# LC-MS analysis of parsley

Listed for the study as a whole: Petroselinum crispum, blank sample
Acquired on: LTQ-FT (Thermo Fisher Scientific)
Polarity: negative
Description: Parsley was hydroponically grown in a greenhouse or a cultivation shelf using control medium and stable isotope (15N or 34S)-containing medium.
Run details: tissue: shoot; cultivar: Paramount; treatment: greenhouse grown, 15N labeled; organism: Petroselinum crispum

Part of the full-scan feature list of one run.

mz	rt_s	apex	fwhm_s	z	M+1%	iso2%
745.2023	2332	1.9e4	16	1	37	-
713.3029	2334	7.8e4	12	1	33	8
1421.3129	2334	2.3e4	12	1	61	-
763.3392	2334	2.0e4	14	1	44	-
537.1984	2334	1.8e4	18	-	-	-
1165.3844	2336	6.9e4	12	1	54	19
791.3344	2336	6.4e4	12	1	40	-
375.1664	2336	5.8e4	52	1	20	-
873.3976	2336	5.0e4	12	1	39	-
821.3810	2336	3.8e4	12	1	42	-
1191.3994	2336	3.2e4	12	1	60	-
581.2095	2336	2.3e4	18	-	-	-
650.0229	2336	2.2e4	16	-	-	-
899.4134	2336	2.1e4	12	1	42	-
465.2346	2338	9.6e4	12	1	21	-
1135.3738	2338	2.8e4	10	1	48	-
739.1880	2338	1.8e4	12	1	49	-
711.2872	2338	1.7e4	14	1	40	-
699.2505	2340	6.3e4	14	1	34	7
593.1515	2340	3.2e4	24	1	32	-
419.1022	2340	3.2e4	18	1	19	-
827.1883	2340	3.0e4	12	1	32	-
825.3396	2340	2.2e4	14	-	-	-
1083.3567	2340	1.7e4	10	1	59	-
431.1926	2342	1.0e5	22	1	21	5
683.1467	2342	5.7e4	18	1	31	7
651.2904	2342	2.7e4	14	1	24	-
803.3917	2342	2.3e4	14	1	36	-
605.2852	2342	2.2e4	10	-	-	-
385.1144	2344	2.5e4	18	1	28	-
619.1882	2346	3.4e4	20	1	30	-
665.1938	2346	2.4e4	20	1	27	-
1239.4352	2346	2.1e4	12	1	65	39
521.1880	2346	2.0e4	20	1	22	-
266.4087	2348	3.4e4	10	-	-	-
399.6045	2348	3.0e4	10	2	27	-
817.2194	2348	2.8e4	12	1	43	-
671.2771	2348	2.7e4	16	1	28	-
1263.4365	2348	2.1e4	10	1	50	24
399.6106	2348	2.0e4	10	-	-	-
827.3917	2348	1.9e4	12	1	40	-
845.2138	2348	1.7e4	12	1	44	-
639.1572	2350	5.1e4	16	1	27	-
361.1507	2350	3.7e4	12	-	-	-
799.1857	2350	2.1e4	12	1	36	-
431.1562	2350	2.0e4	16	1	26	-
335.1350	2352	4.7e4	18	1	14	-
489.1617	2352	3.2e4	16	1	18	-
517.1567	2352	2.4e4	20	1	27	-
581.5795	2352	1.9e4	20	-	-	-
649.9992	2352	1.8e4	26	-	-	-
449.1093	2354	5.7e4	18	1	21	-
551.1776	2354	4.5e4	16	1	28	-
325.1327	2354	1.9e4	8	-	-	-
519.2451	2356	4.2e4	22	1	22	-
791.3346	2356	3.3e4	14	1	40	-
563.1620	2356	2.3e4	19	1	32	-
483.2088	2356	1.8e4	35	1	26	-
501.1618	2356	1.7e4	26	-	-	-
503.1774	2358	5.3e4	26	1	28	-
715.3181	2360	7.0e4	12	1	28	7
221.0492	2360	6.5e4	8	-	-	-
563.2348	2360	5.7e4	16	1	25	-
655.2246	2360	5.0e4	14	1	33	-
789.3182	2360	3.2e4	19	1	40	-
559.2037	2360	3.1e4	14	1	23	-
461.1257	2360	2.6e4	12	-	-	-
847.3605	2360	2.0e4	14	1	39	-
341.1246	2360	1.9e4	30	-	-	-
895.4181	2362	1.9e4	16	1	38	-
839.3922	2364	2.0e4	12	1	38	-
481.2659	2366	4.8e4	11	1	21	-
835.3239	2366	3.7e4	15	1	36	-
591.1934	2366	3.3e4	39	1	34	-
549.1656	2366	2.3e4	15	1	27	-
729.2641	2368	8.8e4	19	1	27	-
305.1067	2368	8.5e4	21	1	12	-
371.0988	2368	2.3e4	19	-	-	-
355.1038	2368	1.9e4	21	1	22	-
1027.3297	2370	5.3e4	11	1	49	15
1023.2613	2370	5.1e4	13	1	48	14
371.1352	2370	2.1e4	17	-	-	-
447.0937	2373	5.2e4	13	1	26	-
583.2037	2373	4.6e4	17	1	29	-
489.1043	2373	4.2e4	13	1	21	-
713.3027	2373	3.0e4	19	1	38	-
347.5779	2373	2.4e4	13	-	-	-
1001.2603	2373	2.3e4	13	1	47	-
1391.3020	2375	8.8e4	11	1	70	28
1203.3625	2375	5.6e4	15	1	54	20
695.6478	2375	3.1e4	11	-	-	-
347.5733	2375	3.0e4	13	-	-	-
1173.3525	2377	2.0e4	13	1	81	26
805.3498	2377	1.9e4	13	1	36	-
857.1997	2379	8.8e4	12	1	41	11
1077.3309	2379	7.9e4	12	1	43	17
691.3001	2379	7.1e4	17	1	29	7
1157.3574	2379	4.6e4	15	1	60	22
683.2590	2379	3.6e4	27	1	25	-
699.2536	2379	3.3e4	15	1	35	-
593.1516	2379	3.1e4	23	1	31	-
603.2331	2379	3.1e4	17	1	24	-
811.1937	2379	2.2e4	14	1	50	-
817.3861	2381	3.8e4	14	1	45	-
143.7325	2381	3.3e4	12	-	-	-
437.1669	2381	2.9e4	14	1	20	-
823.3605	2381	2.1e4	12	1	39	-
215.5981	2381	2.0e4	10	-	-	-
813.3762	2383	3.2e4	12	1	40	-
143.7324	2383	3.2e4	10	-	-	-
581.6035	2383	2.3e4	38	-	-	-
526.2108	2383	2.3e4	25	-	-	-
499.2036	2383	2.0e4	14	-	-	-
650.0261	2383	1.8e4	40	-	-	-
679.1521	2385	4.7e4	14	1	33	-
777.3186	2385	2.3e4	14	1	33	-
985.4140	2385	2.1e4	31	1	56	-
215.5963	2385	1.9e4	8	-	-	-
507.1992	2385	1.7e4	19	1	31	-
1111.3504	2387	8.0e4	11	1	52	18
969.4184	2387	8.0e4	14	1	52	18
169.0718	2387	3.7e4	17	-	-	-
917.3301	2387	3.3e4	14	1	37	-
1015.4219	2387	2.2e4	10	1	31	-
253.6044	2387	2.2e4	17	-	-	-
253.6069	2387	2.1e4	17	-	-	-
913.3196	2387	2.0e4	11	1	35	-
1187.3676	2389	5.2e4	13	1	57	31
1107.3410	2389	4.5e4	13	1	44	17
1233.3736	2389	3.0e4	13	1	58	18
669.1675	2389	2.6e4	15	1	31	-
993.3456	2389	2.1e4	13	1	46	21
545.2012	2389	2.0e4	17	-	-	-
519.1149	2389	1.9e4	13	1	31	-
581.5912	2389	1.8e4	7	-	-	-
449.1670	2391	3.3e4	23	-	-	-
477.1043	2391	2.9e4	15	1	22	-
695.3162	2391	2.0e4	13	-	-	-
567.2661	2391	1.8e4	17	-	-	-
487.1461	2394	9.8e4	17	1	18	-
649.2353	2394	3.4e4	38	-	-	-
665.1363	2394	2.7e4	17	1	27	-
497.2242	2396	6.7e4	21	1	21	-
551.1776	2396	2.7e4	17	1	28	-
439.1825	2396	2.1e4	17	-	-	-
459.1875	2398	7.7e4	25	-	-	-
699.2502	2398	3.2e4	12	-	-	-
629.2091	2398	2.0e4	15	1	29	-
401.1850	2398	1.8e4	12	-	-	-
499.1591	2400	6.0e4	17	1	22	-
563.2349	2402	3.7e4	19	1	23	-
775.2663	2402	3.3e4	13	1	39	-
517.1388	2404	8.8e4	15	1	21	6
547.2401	2404	5.7e4	25	1	27	-
379.1977	2404	4.0e4	15	1	15	-
635.3135	2406	8.0e4	13	1	29	-
779.2765	2408	3.6e4	21	1	36	11
795.3290	2408	3.5e4	15	1	39	-
571.2252	2408	2.3e4	13	1	25	-
289.1296	2410	2.9e4	17	1	16	-
965.3874	2410	2.5e4	17	1	45	-
839.3190	2410	2.1e4	13	1	33	-
449.1095	2410	2.0e4	40	1	21	-
1011.3926	2410	2.0e4	13	1	42	-
679.2825	2410	1.9e4	21	-	-	-
529.1204	2412	4.9e4	21	1	29	-
485.2245	2412	2.9e4	13	1	19	-
721.3288	2412	2.8e4	13	1	31	-
483.1150	2412	2.8e4	23	1	19	-
439.2188	2412	2.4e4	17	1	25	-
595.2245	2412	2.2e4	13	1	18	-
327.1088	2412	2.1e4	19	-	-	-
1009.3768	2412	1.7e4	15	1	47	-
969.4189	2414	3.7e4	28	-	-	-
339.0856	2414	3.3e4	21	1	14	-
1113.3665	2414	2.6e4	11	1	47	-
679.1520	2414	2.3e4	17	-	-	-
967.4026	2417	5.4e4	23	1	47	-
797.3450	2417	4.2e4	13	1	37	-
337.1507	2419	4.0e4	17	1	19	-
1189.3836	2419	3.3e4	13	1	68	28
793.2962	2419	2.0e4	13	1	44	-
471.1512	2419	1.8e4	17	-	-	-
449.1669	2419	1.7e4	36	-	-	-
629.2451	2421	6.9e4	17	1	31	-
973.4491	2421	6.2e4	13	1	39	13
169.7437	2421	3.4e4	10	-	-	-
801.3763	2421	3.1e4	13	1	40	-
254.6147	2421	2.0e4	13	-	-	-
254.6122	2421	2.0e4	13	-	-	-
581.6119	2421	2.0e4	13	-	-	-
381.0831	2421	1.7e4	19	-	-	-
971.4343	2423	3.9e4	19	1	50	-
635.1657	2423	2.2e4	19	1	30	-
650.0316	2423	1.7e4	19	-	-	-
781.1464	2425	5.4e4	15	-	-	-
891.4076	2425	1.7e4	10	1	46	-
551.1776	2427	4.0e4	21	1	33	-
597.1463	2427	2.5e4	15	1	30	-
811.1937	2429	2.5e4	17	1	43	-
549.2194	2429	1.7e4	51	1	32	-
843.3866	2429	1.7e4	17	1	41	-
647.2192	2431	4.8e4	17	1	28	-
557.1880	2431	2.2e4	13	1	21	-
593.2090	2433	4.3e4	42	1	24	-
535.2036	2433	3.2e4	34	-	-	-
571.1673	2433	2.1e4	17	1	24	-
619.1668	2435	4.6e4	15	1	28	-
625.1411	2435	3.7e4	13	1	27	-
369.1589	2435	3.2e4	17	-	-	-
367.1038	2435	2.1e4	24	1	21	-
397.1871	2435	2.0e4	15	-	-	-
525.2194	2438	4.6e4	20	-	-	-
681.2976	2438	4.2e4	15	1	33	-
341.0880	2438	2.9e4	9	-	-	-
649.2349	2440	4.9e4	17	1	27	-
683.2404	2440	4.2e4	15	1	34	-
341.1244	2440	3.4e4	6	1	23	-
495.1149	2440	2.0e4	15	1	40	-
543.1360	2442	7.5e4	17	1	24	-
565.1777	2442	6.6e4	22	1	22	-
607.1884	2442	3.9e4	17	1	26	-
519.1723	2442	3.1e4	39	1	24	75
537.1982	2442	3.0e4	17	1	28	-
405.1771	2442	2.0e4	17	-	-	-
573.1467	2442	1.9e4	44	1	30	-
923.2834	2442	1.9e4	13	1	45	-
341.1246	2444	4.9e4	9	1	16	-
499.1461	2444	4.4e4	17	1	21	-
711.3448	2444	3.5e4	77	1	33	-
573.1828	2444	3.0e4	17	1	21	-
563.1985	2444	1.7e4	17	1	29	-
526.2155	2447	2.5e4	19	-	-	-
849.3037	2447	2.2e4	24	1	45	-
650.0255	2447	1.8e4	35	-	-	-
589.1776	2449	4.9e4	20	1	29	-
169.7439	2449	1.8e4	15	-	-	-
461.1669	2451	4.5e4	17	1	16	-
511.1674	2451	3.0e4	17	1	21	20
859.4187	2451	2.6e4	15	1	47	-
345.1558	2451	2.3e4	84	-	-	-
1223.3869	2451	2.0e4	10	1	60	-
526.2075	2451	2.0e4	13	-	-	-
973.4494	2451	1.8e4	15	1	47	-
467.1775	2451	1.7e4	17	-	-	-
362.1540	2453	7.4e4	8	1	13	-
387.2028	2453	6.4e4	13	1	23	-
415.1613	2453	6.2e4	24	1	18	-
1245.3736	2453	4.5e4	10	1	51	22
260.3877	2453	4.0e4	13	-	-	-
390.5735	2453	3.0e4	13	2	26	-
1169.3585	2453	2.6e4	13	1	76	25
475.1285	2453	2.4e4	31	-	-	-
390.5793	2453	2.3e4	13	-	-	-
803.3879	2453	2.0e4	11	1	39	-
899.3560	2453	2.0e4	13	1	60	-
897.4337	2453	1.7e4	13	1	54	-
489.1043	2455	3.6e4	17	1	28	-
737.1570	2455	3.6e4	20	1	38	-
1143.3056	2455	3.1e4	11	1	52	21
781.1245	2455	2.1e4	15	-	-	-
581.5910	2455	2.1e4	13	-	-	-
650.0115	2455	1.9e4	13	-	-	-
777.3191	2455	1.9e4	13	1	39	-
613.9004	2455	1.7e4	13	-	-	-
877.3708	2457	5.9e4	22	1	44	11
801.3548	2457	5.1e4	13	1	43	15
487.0920	2457	2.6e4	24	1	27	-
1195.3005	2457	1.8e4	11	1	55	53
823.3600	2459	5.4e4	16	1	41	-
487.1462	2459	4.7e4	16	1	19	-
707.3134	2459	3.1e4	18	1	33	-
629.2091	2459	2.5e4	16	1	29	-
120.3848	2459	1.9e4	11	-	-	-
827.2972	2462	7.7e4	11	1	43	9
413.1457	2462	7.3e4	16	1	18	-
875.3550	2462	4.7e4	18	1	47	-
679.3397	2462	4.7e4	14	1	28	-
1173.3530	2462	2.8e4	12	1	51	-
1225.3470	2462	2.4e4	11	-	-	-
327.1453	2462	1.8e4	16	-	-	-
567.2663	2462	1.8e4	18	1	25	-
523.2768	2462	1.7e4	11	-	-	-
605.1516	2464	5.8e4	11	1	28	-
445.2116	2464	3.6e4	14	1	18	-
767.2040	2464	2.2e4	11	1	38	-
919.3457	2464	1.9e4	14	1	39	-
525.2195	2466	4.2e4	13	-	-	-
759.3085	2466	3.2e4	18	1	33	-
561.1827	2466	2.7e4	16	1	28	-
431.1928	2466	1.7e4	16	-	-	-
629.2452	2468	6.6e4	13	1	28	-
471.2450	2468	5.6e4	13	1	23	-
365.1820	2468	4.4e4	16	-	-	-
479.2139	2468	2.1e4	18	-	-	-
627.2509	2468	1.9e4	18	1	34	-
565.2506	2471	4.0e4	28	-	-	-
385.1142	2471	3.1e4	11	-	-	-
587.1622	2471	2.0e4	22	1	22	-
526.1964	2471	1.9e4	23	-	-	-
923.3773	2471	1.8e4	18	1	37	-
503.1775	2473	4.1e4	13	1	21	-
973.4499	2473	2.5e4	11	1	44	-
971.4347	2473	1.9e4	16	-	-	-
169.7438	2473	1.7e4	16	-	-	-
881.4021	2473	1.7e4	16	-	-	-
723.1777	2475	5.0e4	16	1	35	-
519.1148	2475	4.2e4	16	1	20	-
270.3919	2475	1.8e4	13	-	-	-
669.2615	2477	6.7e4	27	1	31	-
631.2609	2477	4.6e4	13	1	29	-
641.3031	2477	3.2e4	15	1	30	-
623.2559	2477	2.5e4	27	1	29	-
505.1487	2477	2.4e4	21	-	-	-
785.3449	2477	2.4e4	16	1	42	-
773.2510	2477	2.0e4	18	1	35	-
767.1678	2477	2.0e4	21	1	32	-
485.2244	2477	1.7e4	16	-	-	-
875.3191	2480	6.5e4	13	1	40	12
497.2243	2480	3.0e4	17	1	26	-
613.2141	2480	2.7e4	17	1	36	-
277.1296	2480	2.5e4	19	-	-	-
519.2452	2480	1.7e4	32	-	-	-
715.2457	2482	3.8e4	15	1	39	-
623.1983	2482	3.0e4	19	1	34	-
667.2822	2482	1.9e4	21	1	29	-
733.2194	2484	3.8e4	15	1	29	-
679.2821	2484	2.3e4	21	1	36	-
799.3037	2484	1.9e4	11	1	40	-
695.2197	2484	1.8e4	19	1	35	-
643.2245	2486	7.1e4	14	1	30	7
853.3316	2486	6.9e4	12	1	49	16
757.2563	2486	5.2e4	20	1	35	10
751.1859	2486	2.5e4	14	1	35	-
959.3396	2486	2.3e4	14	1	41	-
481.1933	2486	1.8e4	19	-	-	-
339.0855	2488	7.6e4	20	1	14	-
841.2042	2488	4.6e4	14	1	40	-
843.2566	2488	2.3e4	16	1	52	-
387.1664	2488	2.1e4	24	1	25	-
791.2618	2490	2.8e4	14	1	30	-
829.2786	2490	2.6e4	14	1	43	-
627.2506	2490	1.9e4	14	-	-	-
561.2193	2492	5.4e4	14	1	31	-
487.1461	2492	4.6e4	17	1	21	-
325.0932	2492	4.5e4	8	1	25	-
737.2873	2492	3.1e4	14	1	27	22
683.3132	2492	2.8e4	12	1	36	-
417.1771	2492	2.6e4	20	1	22	-
833.3448	2494	7.3e4	12	1	40	6
373.1871	2494	3.5e4	18	1	23	-
1033.4334	2494	2.8e4	14	1	44	-
807.3299	2494	2.5e4	14	1	43	-
763.3395	2494	2.4e4	18	1	33	-
755.2539	2494	2.2e4	12	1	30	-
963.4071	2494	2.2e4	14	1	47	-
761.2665	2494	1.9e4	17	1	38	-
581.1883	2494	1.8e4	20	1	31	-
925.3939	2494	1.7e4	15	1	45	-
873.3029	2496	8.8e4	28	1	36	-
741.2611	2496	5.8e4	12	1	37	-
847.3240	2496	3.5e4	14	1	47	-
877.3351	2496	2.1e4	12	1	53	-
526.2203	2496	2.0e4	14	-	-	-
581.6105	2496	2.0e4	26	-	-	-
831.3293	2496	1.8e4	16	1	38	-
335.1714	2498	3.6e4	14	-	-	-
587.2351	2498	3.0e4	14	1	21	-
650.0374	2498	2.0e4	28	-	-	-
631.1884	2498	1.9e4	33	1	34	-
477.1667	2498	1.9e4	16	1	26	-
879.3863	2499	8.2e4	12	1	42	-
923.3765	2499	6.4e4	12	1	40	-
169.0718	2499	5.8e4	8	3	21	-
927.3139	2499	3.8e4	16	1	36	-
607.2614	2499	2.6e4	16	1	23	-
539.2350	2499	2.3e4	14	-	-	-
723.3082	2499	2.2e4	16	1	40	-
801.2961	2499	1.8e4	12	-	-	-
787.3030	2501	8.2e4	12	1	38	13
893.3656	2501	4.1e4	16	1	48	-
797.3814	2501	3.4e4	12	1	40	-
650.0094	2501	1.7e4	14	-	-	-
413.1851	2504	7.9e4	16	1	14	5
511.1463	2504	7.8e4	14	1	20	-
875.3947	2504	4.1e4	12	1	41	-
253.6068	2504	4.1e4	12	2	16	-
375.1664	2504	3.6e4	32	1	23	-
253.6045	2504	3.4e4	16	2	19	-
153.7363	2504	2.2e4	12	-	-	-
497.1799	2504	2.2e4	14	1	22	32
581.5978	2504	2.1e4	28	-	-	-
524.1992	2504	1.7e4	14	-	-	-
799.3034	2506	8.6e4	14	1	41	-
979.3658	2506	4.2e4	10	1	40	-
263.0928	2506	3.6e4	14	1	16	-
855.3515	2506	2.5e4	16	1	48	-
581.6206	2506	2.3e4	12	-	-	-
526.2272	2506	2.3e4	10	-	-	-
307.1402	2508	7.6e4	14	1	13	-
